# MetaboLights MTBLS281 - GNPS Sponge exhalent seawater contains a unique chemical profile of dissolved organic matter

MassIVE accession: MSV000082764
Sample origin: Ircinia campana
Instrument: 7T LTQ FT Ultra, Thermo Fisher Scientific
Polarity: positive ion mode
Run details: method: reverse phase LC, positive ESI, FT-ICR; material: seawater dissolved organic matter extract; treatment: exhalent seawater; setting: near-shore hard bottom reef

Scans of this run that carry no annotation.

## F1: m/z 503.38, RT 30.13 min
193.010=30 434.972=48 441.378=26 443.293=27 445.202=41 447.239=22 457.206=26 458.293=20 459.225=41 460.176=51
475.236=25 485.147=100 486.115=37 487.338=96

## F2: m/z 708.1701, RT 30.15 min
265.235=17 365.172=28 368.411=16 385.656=20 476.413=19 562.104=25 648.505=18 649.450=17 661.734=18 662.385=16
663.083=58 664.152=24 689.393=18 690.264=100

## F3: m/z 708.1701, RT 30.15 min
411.996=21 438.195=16 518.519=25 521.445=26 563.319=23 583.503=22 614.354=24 662.813=54 663.507=62 664.379=64
665.234=22 672.438=19 680.873=40 691.424=100

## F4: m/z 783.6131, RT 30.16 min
371.195=17 393.200=20 401.244=19 434.000=20 448.133=36 501.234=23 504.758=29 714.972=29 716.206=18 725.508=29
728.776=17 737.013=40 747.285=17 765.594=100

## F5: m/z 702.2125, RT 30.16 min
267.084=16 296.894=14 298.251=17 341.061=23 429.062=61 444.948=24 459.254=23 481.268=16 574.449=31 656.999=19
665.282=15 683.750=100 684.524=41 685.146=14

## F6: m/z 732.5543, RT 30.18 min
302.144=26 319.123=24 393.355=37 402.024=24 533.467=23 534.350=24 568.185=38 575.206=74 647.521=38 670.411=23
696.385=40 696.979=45 701.075=32 714.232=100

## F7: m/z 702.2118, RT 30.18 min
251.152=36 315.001=52 381.000=35 409.322=46 429.129=42 487.664=35 514.618=44 531.022=37 566.791=96 634.556=35
659.208=38 667.370=62 684.451=37 685.238=100

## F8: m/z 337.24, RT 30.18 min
266.185=12 277.953=14 278.995=17 281.149=12 291.130=22 292.998=18 295.163=21 296.254=14 308.125=13 309.219=22
310.112=15 319.126=100 320.224=54 323.166=17

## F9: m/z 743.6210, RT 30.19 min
262.305=25 345.244=21 371.276=20 444.030=30 449.389=20 556.148=21 603.198=20 665.583=44 673.520=21 684.296=32
701.441=32 703.100=21 726.207=100 726.943=44

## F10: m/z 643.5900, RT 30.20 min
329.975=37 349.120=29 385.175=30 497.586=53 515.280=63 545.564=48 561.703=31 573.409=34 575.270=52 599.376=64
620.967=31 625.200=73 626.466=35 643.592=100

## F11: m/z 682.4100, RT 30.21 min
347.319=32 408.235=45 513.382=40 542.370=33 550.114=33 555.316=34 558.538=40 621.384=33 623.549=94 638.175=87
645.569=36 652.648=33 663.568=45 664.289=100

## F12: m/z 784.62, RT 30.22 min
349.117=31 398.110=27 412.157=26 439.398=29 488.979=38 546.354=32 666.043=62 681.972=27 724.931=47 729.092=27
737.920=71 748.472=100 755.918=29 766.527=98

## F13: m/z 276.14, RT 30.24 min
202.089=10 204.125=9 216.058=21 217.067=13 230.146=24 231.039=16 232.164=27 234.085=20 239.976=11 247.192=8
248.146=18 258.090=100 259.124=32 261.035=12

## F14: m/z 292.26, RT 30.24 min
219.166=100 232.228=6 234.141=5 246.234=7 248.224=7 249.961=4 251.133=4 264.082=8 274.103=36 275.167=13

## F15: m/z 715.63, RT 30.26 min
371.366=24 441.230=21 476.533=21 557.530=21 595.493=35 619.525=36 646.802=30 653.285=22 657.576=24 669.463=47
670.272=27 680.356=22 697.458=100 698.168=73

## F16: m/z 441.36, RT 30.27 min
315.153=15 339.289=15 354.153=15 373.163=26 374.165=17 381.116=25 382.290=20 397.137=78 398.132=38 399.199=20
413.274=42 414.315=17 423.309=87 424.302=100

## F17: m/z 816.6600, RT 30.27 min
505.988=23 549.401=15 558.332=16 560.719=15 664.779=20 669.107=19 757.001=35 758.340=38 770.459=17 772.167=16
774.252=100 775.675=14 798.158=77 798.886=17

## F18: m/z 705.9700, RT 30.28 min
342.903=54 367.284=73 481.453=50 491.345=37 519.471=60 567.452=39 577.312=37 579.467=45 637.516=48 659.866=45
660.596=71 661.278=41 678.880=35 688.279=100

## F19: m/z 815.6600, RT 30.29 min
415.508=25 453.271=14 455.494=19 497.002=14 505.286=32 665.775=27 679.059=24 699.573=17 725.383=28 755.418=16
757.020=33 757.624=100 773.354=74 774.983=15

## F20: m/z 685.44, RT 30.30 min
274.236=44 388.319=42 401.257=40 549.076=66 555.463=55 584.104=43 638.685=50 641.263=50 642.270=80 647.257=68
649.459=43 666.391=56 667.511=100 668.328=75

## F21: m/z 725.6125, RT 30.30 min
219.225=16 393.123=19 398.416=27 430.797=39 432.146=100 445.233=36 446.242=13 461.291=19 473.180=25 568.451=15
608.727=22 654.553=17 684.155=16 708.441=21

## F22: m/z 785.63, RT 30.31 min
327.074=34 446.974=18 461.189=26 489.424=25 494.906=18 563.588=18 668.306=18 681.440=27 682.966=49 701.476=18
717.433=24 741.406=19 743.476=100 767.473=59

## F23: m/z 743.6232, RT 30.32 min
332.324=15 358.931=22 391.318=42 403.069=25 406.159=18 446.922=27 505.452=20 606.939=17 615.490=13 658.198=14
663.445=18 696.759=22 725.586=100 726.514=25

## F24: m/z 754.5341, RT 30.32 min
549.547=6 571.427=21 695.311=100 711.420=5 736.423=4

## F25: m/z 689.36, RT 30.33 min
411.216=27 473.372=17 516.370=17 541.435=18 560.477=30 565.441=20 570.164=23 586.230=18 645.043=38 645.621=27
646.241=20 660.542=17 670.507=56 671.404=100

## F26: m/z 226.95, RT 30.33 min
90.861=8 158.851=100 170.071=5 182.009=6 184.095=8 184.992=6 186.103=6 195.093=6 198.050=8 199.108=11
208.152=22 209.056=22 210.019=13 212.047=5

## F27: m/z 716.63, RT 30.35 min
368.353=18 423.206=25 425.349=18 492.151=16 503.283=15 526.375=16 575.593=15 589.469=38 648.248=36 657.843=27
672.396=28 698.089=100 699.245=55 707.212=42

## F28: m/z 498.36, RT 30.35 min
400.378=5 410.072=9 411.154=5 437.279=7 438.293=100 439.058=11 452.181=6 453.108=7 454.148=8 455.188=10
462.785=7 470.262=6 480.155=46 481.192=21

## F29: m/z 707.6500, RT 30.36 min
363.098=37 502.516=40 556.181=46 579.590=65 586.223=37 587.678=80 630.247=38 632.399=51 649.557=59 661.205=48
664.328=45 671.107=46 679.468=86 689.413=100

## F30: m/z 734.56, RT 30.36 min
294.907=51 357.309=35 370.907=35 411.218=29 451.084=34 511.840=32 582.846=44 618.226=34 674.281=35 675.336=41
688.653=32 698.216=34 716.324=100 717.316=43
